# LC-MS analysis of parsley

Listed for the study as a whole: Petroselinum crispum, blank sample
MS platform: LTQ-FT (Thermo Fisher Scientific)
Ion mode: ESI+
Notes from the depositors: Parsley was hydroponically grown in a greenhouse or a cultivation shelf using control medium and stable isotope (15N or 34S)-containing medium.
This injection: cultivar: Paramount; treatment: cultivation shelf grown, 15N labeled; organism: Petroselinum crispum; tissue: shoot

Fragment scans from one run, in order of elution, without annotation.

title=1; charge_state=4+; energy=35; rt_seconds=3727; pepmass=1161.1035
m/z	Rel. Int.
780.2100	15
837.6035	23
887.2739	34
887.9932	14
937.5273	31
938.2314	22
972.8380	20
973.7090	70
974.6090	15
1349.6357	100
1350.2987	75
1351.0096	59
1385.1770	15
1386.0695	52
1386.9083	21
1435.6709	36
1436.2957	30
1436.9934	19
1486.1644	35
1542.7039	13
1543.5070	13
1628.1353	10
END

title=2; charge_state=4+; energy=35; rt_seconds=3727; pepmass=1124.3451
m/z	Rel. Int.
375.5496	24
655.7418	31
680.3728	48
712.6205	87
849.4482	37
951.6271	24
1009.6914	36
1079.2754	26
1200.1947	37
1283.0359	40
1381.3427	38
1534.9491	100
1535.5958	63
1567.5055	47
END

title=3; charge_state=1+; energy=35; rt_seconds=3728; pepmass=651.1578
m/z	Rel. Int.
271.0572	100
403.1979	3
433.1765	6
475.2119	4
519.1367	67
565.1671	7
618.2862	5
END

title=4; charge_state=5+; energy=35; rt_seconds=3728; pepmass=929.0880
m/z	Rel. Int.
584.2632	30
645.1574	25
767.5186	24
771.5126	42
805.5057	24
828.4507	24
837.3229	40
867.1630	40
871.1494	28
885.7501	37
900.1826	64
950.2352	27
973.3965	100
1055.1382	22
1056.9685	27
1150.2567	60
1172.0587	42
1317.4563	30
1350.4127	55
1374.0592	27
1427.0032	24
1571.5284	49
END

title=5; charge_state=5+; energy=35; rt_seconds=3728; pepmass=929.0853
m/z	Rel. Int.
519.0928	44
557.5647	28
657.7397	28
687.0055	32
695.6747	25
709.5493	34
731.7213	28
752.4684	28
780.4706	37
790.9267	45
867.4838	100
868.6010	32
881.7219	21
916.1492	27
918.3233	25
950.2060	51
1005.4244	37
1056.5951	25
1073.0510	92
1135.4968	30
1190.1702	48
1348.5824	44
END

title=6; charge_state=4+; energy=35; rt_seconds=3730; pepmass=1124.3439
m/z	Rel. Int.
651.5143	34
703.9203	43
762.5737	18
803.0613	36
1007.7209	16
1059.0654	20
1534.3146	100
1534.9696	22
END

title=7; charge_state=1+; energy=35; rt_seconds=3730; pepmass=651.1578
m/z	Rel. Int.
271.0753	100
433.2073	6
475.1917	4
519.1952	70
565.1769	6
618.3188	3
END

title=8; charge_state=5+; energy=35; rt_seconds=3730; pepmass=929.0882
m/z	Rel. Int.
614.6162	22
649.5058	26
695.4026	100
713.3840	27
748.7369	26
770.8116	20
772.0516	22
814.4667	27
828.2122	20
836.8131	33
858.0611	33
878.5771	52
900.4847	47
918.0121	52
972.2210	41
973.1229	47
990.6501	89
1047.8958	64
1085.3586	26
1150.7297	30
1349.3658	20
1486.5096	31
END

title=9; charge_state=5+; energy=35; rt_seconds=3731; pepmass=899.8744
m/z	Rel. Int.
647.2261	4
657.1064	40
657.8387	6
705.0812	6
714.1658	70
715.2115	6
746.2648	8
747.0237	4
764.0563	4
797.2950	6
871.0666	4
964.9439	8
1003.0724	4
1018.0954	8
1024.1997	100
1024.9946	46
1026.1096	5
1062.3069	27
1100.5372	4
1138.8846	5
1379.2079	8
1380.2260	5
END

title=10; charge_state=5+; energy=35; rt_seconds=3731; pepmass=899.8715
m/z	Rel. Int.
314.0323	14
575.4290	13
625.2450	10
656.4442	21
705.3698	42
712.8920	14
714.1069	46
738.9119	9
745.7913	15
771.1559	14
814.4811	10
852.9730	17
886.5005	14
918.6850	11
983.0078	15
1015.1996	11
1023.6404	100
1024.4163	70
1045.7101	10
1149.5922	17
1262.2977	14
1297.4384	15
END

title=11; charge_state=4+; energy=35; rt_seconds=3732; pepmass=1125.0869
m/z	Rel. Int.
600.5557	22
648.1885	33
704.3068	44
714.5257	100
737.3102	29
833.4412	26
896.4369	24
980.9285	28
1024.0854	26
1026.0242	37
1061.5320	44
1081.8523	24
1106.9490	24
1110.8191	58
1313.6548	22
1314.4622	41
1503.1844	37
1535.3135	31
1536.0018	59
1592.9423	29
END

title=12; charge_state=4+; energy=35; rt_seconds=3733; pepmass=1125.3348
m/z	Rel. Int.
647.9297	7
668.4715	6
672.5048	6
704.0350	5
704.9736	12
705.9684	11
713.5576	24
714.3535	15
715.2225	6
835.9542	5
920.4197	9
1013.5988	6
1021.4744	10
1024.7666	13
1048.7554	8
1107.1892	7
1142.3708	8
1503.5258	6
1535.5778	100
1536.2399	52
1536.9094	12
1545.6730	6
END

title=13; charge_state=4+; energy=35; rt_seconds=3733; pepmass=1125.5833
m/z	Rel. Int.
599.6570	6
648.2650	5
656.1295	3
657.0930	18
657.9443	4
705.1814	9
714.1069	51
714.9421	12
870.0067	4
1023.9767	27
1024.7659	11
1062.0957	6
1379.0782	10
1379.8931	13
1426.8783	7
1427.9546	8
1534.6758	24
1535.2914	86
1536.0419	100
1536.9570	12
1592.4381	6
1593.2433	5
END

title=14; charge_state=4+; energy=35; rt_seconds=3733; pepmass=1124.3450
m/z	Rel. Int.
1023.2545	100
1425.7924	40
1427.0206	61
END

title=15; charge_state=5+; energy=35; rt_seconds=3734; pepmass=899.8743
m/z	Rel. Int.
518.5020	6
552.5939	9
656.8511	12
690.3055	7
704.7324	13
713.3242	20
714.2379	27
797.1781	16
802.8253	23
849.6808	9
856.6702	10
872.7593	6
882.9935	11
912.3974	11
1000.1287	6
1024.0521	100
1025.3845	14
1033.9359	10
1062.9944	15
1084.3279	6
1099.6206	10
1724.7565	6
END

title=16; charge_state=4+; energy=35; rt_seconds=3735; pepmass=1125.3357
m/z	Rel. Int.
533.9515	3
599.8800	5
654.3992	3
656.2119	12
657.2155	17
658.0659	3
696.5247	3
700.6494	5
704.8939	6
713.8960	21
714.5773	15
869.6097	3
1023.9911	23
1024.6782	12
1106.6035	2
1379.6888	6
1380.6295	5
1426.8922	10
1534.7531	35
1535.6470	100
1536.4862	20
1592.5621	5
END

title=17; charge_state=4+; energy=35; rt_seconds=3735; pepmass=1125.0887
m/z	Rel. Int.
521.6443	14
691.1681	16
743.6451	13
864.1262	13
1023.5996	24
1057.5176	10
1263.8413	41
1379.4677	37
1427.7606	25
1430.0017	15
1535.3539	100
1536.4875	15
1539.5012	11
1592.6624	69
END

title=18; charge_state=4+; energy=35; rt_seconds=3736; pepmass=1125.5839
m/z	Rel. Int.
599.7689	3
600.4242	4
657.1581	16
705.5698	4
713.7768	17
714.5405	32
746.3428	5
870.2527	3
870.8673	3
1024.1292	18
1024.9963	9
1062.4910	3
1378.9012	6
1379.6799	7
1380.4940	8
1427.6339	9
1428.8058	4
1503.9802	3
1534.7120	13
1535.6896	100
1536.6219	58
1593.1073	5
END

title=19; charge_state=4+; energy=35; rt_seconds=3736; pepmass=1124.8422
m/z	Rel. Int.
648.5525	11
655.3824	21
656.1953	13
703.7977	23
713.6576	44
714.3091	50
762.8596	13
960.1847	8
1023.8557	24
1199.9138	13
1249.1656	28
1312.7092	13
1424.7712	15
1534.5336	100
1535.4161	75
1536.0776	47
1567.7548	18
1592.1036	10
1592.7427	16
1593.6757	17
END

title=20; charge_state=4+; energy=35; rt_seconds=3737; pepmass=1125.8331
m/z	Rel. Int.
600.5054	5
648.6663	4
656.8154	4
657.6437	14
705.7597	5
714.2896	31
715.1279	15
1023.8953	3
1024.7711	27
1062.5994	6
1379.5684	8
1380.3257	6
1381.1316	7
1426.8851	3
1427.8320	6
1428.8245	5
1429.9482	4
1535.3917	21
1536.2301	100
1537.1323	58
1592.7877	4
1593.6857	7
END

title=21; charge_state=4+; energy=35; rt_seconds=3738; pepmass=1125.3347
m/z	Rel. Int.
599.9254	10
647.5819	12
656.2970	6
657.3666	15
678.4004	11
696.3801	5
705.1970	21
714.0582	41
715.1369	7
746.0547	11
1023.4716	5
1024.4392	15
1077.3289	7
1102.5930	8
1312.8175	4
1379.7157	26
1426.6774	5
1534.9803	100
1535.6566	72
1536.2991	49
1536.9097	23
1592.9012	18
END

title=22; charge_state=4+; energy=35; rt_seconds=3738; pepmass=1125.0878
m/z	Rel. Int.
396.1498	10
490.2872	9
525.2950	11
600.6129	8
607.3706	15
656.8464	33
704.8615	11
713.9196	47
751.7971	10
763.7131	17
1025.6434	10
1077.1996	21
1249.0825	14
1379.2476	8
1379.9309	16
1486.1567	13
1535.1449	68
1535.9314	100
1537.4181	9
1592.5416	19
1593.1506	17
1649.9299	17
END

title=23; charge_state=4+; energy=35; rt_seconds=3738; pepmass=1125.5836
m/z	Rel. Int.
599.7094	4
648.1335	6
657.1652	17
705.0928	4
713.3398	5
714.2139	34
715.0277	6
869.8514	5
870.6938	4
1024.1179	28
1025.1199	4
1062.2109	5
1379.0099	11
1379.9578	10
1426.8284	6
1427.8060	7
1428.8600	6
1534.6809	21
1535.3348	67
1536.1417	100
1592.2817	4
1593.0258	7
END

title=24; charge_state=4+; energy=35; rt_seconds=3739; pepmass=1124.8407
m/z	Rel. Int.
657.0286	37
846.5194	30
859.3940	21
942.9894	17
1023.1979	28
1056.7141	48
1062.1879	100
1426.4048	26
1461.5986	30
1533.5020	23
1534.1605	60
1535.2128	41
1535.8737	17
END

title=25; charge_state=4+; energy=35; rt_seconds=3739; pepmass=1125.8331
m/z	Rel. Int.
599.8004	3
648.2243	3
656.8339	7
657.6320	11
705.2974	5
713.8077	11
714.4346	19
715.0769	11
869.8783	3
870.8062	4
1024.1469	12
1025.0438	12
1379.2784	4
1380.2937	14
1427.9076	6
1428.8925	3
1504.1709	3
1534.8754	11
1536.0294	100
1537.0092	42
1592.5907	3
1593.3488	5
END

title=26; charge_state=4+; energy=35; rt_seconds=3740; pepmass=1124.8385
m/z	Rel. Int.
656.9161	63
679.8198	30
713.6968	60
793.6364	40
869.9270	42
992.3149	29
1022.7263	50
1379.2538	74
1426.3694	24
1534.4180	100
1535.6722	58
1537.4584	47
END

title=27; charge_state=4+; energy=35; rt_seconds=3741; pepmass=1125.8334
m/z	Rel. Int.
600.5615	6
656.7395	5
657.6564	15
705.2578	5
714.2758	27
715.0369	18
870.7419	6
1024.3718	16
1025.1123	10
1062.2917	3
1062.9998	3
1379.6281	5
1380.5077	11
1426.5964	3
1427.7723	6
1428.8455	5
1430.0081	4
1535.2656	19
1536.2025	100
1537.1823	45
1593.1931	6
1594.0143	4
END

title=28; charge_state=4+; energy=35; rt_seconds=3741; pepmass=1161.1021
m/z	Rel. Int.
695.0791	11
723.6556	10
836.4850	10
837.3992	8
886.3385	11
887.3113	29
923.0392	11
936.4453	30
937.3711	20
972.7247	35
973.5176	33
1143.5071	9
1348.3624	34
1349.2534	100
1349.9628	31
1384.9706	32
1385.8934	33
1434.7012	20
1435.4501	37
1436.1096	13
1542.9338	11
1626.5497	8
END

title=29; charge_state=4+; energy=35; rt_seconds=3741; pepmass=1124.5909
m/z	Rel. Int.
599.4136	12
647.9791	7
657.4183	7
679.6289	9
712.8298	10
713.7163	65
746.0805	11
869.5059	9
1023.2743	45
1024.0647	14
1061.0481	13
1071.3273	13
1107.1392	11
1199.9038	8
1311.3247	7
1378.2384	27
1426.0337	6
1502.2867	16
1534.1261	100
1535.0549	77
1535.8247	9
1568.1432	11
END

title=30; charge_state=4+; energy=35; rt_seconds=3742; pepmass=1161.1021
m/z	Rel. Int.
694.5111	33
778.6887	22
779.8151	24
837.1171	25
879.5576	27
885.8125	31
886.6659	20
914.9117	18
936.1167	28
961.4658	15
972.2972	100
973.0824	38
1348.2997	100
1349.2577	76
1350.0414	18
1385.1456	27
1385.7722	21
1386.3785	23
1434.8778	38
1485.7389	19
1542.3295	17
1626.4902	19
END
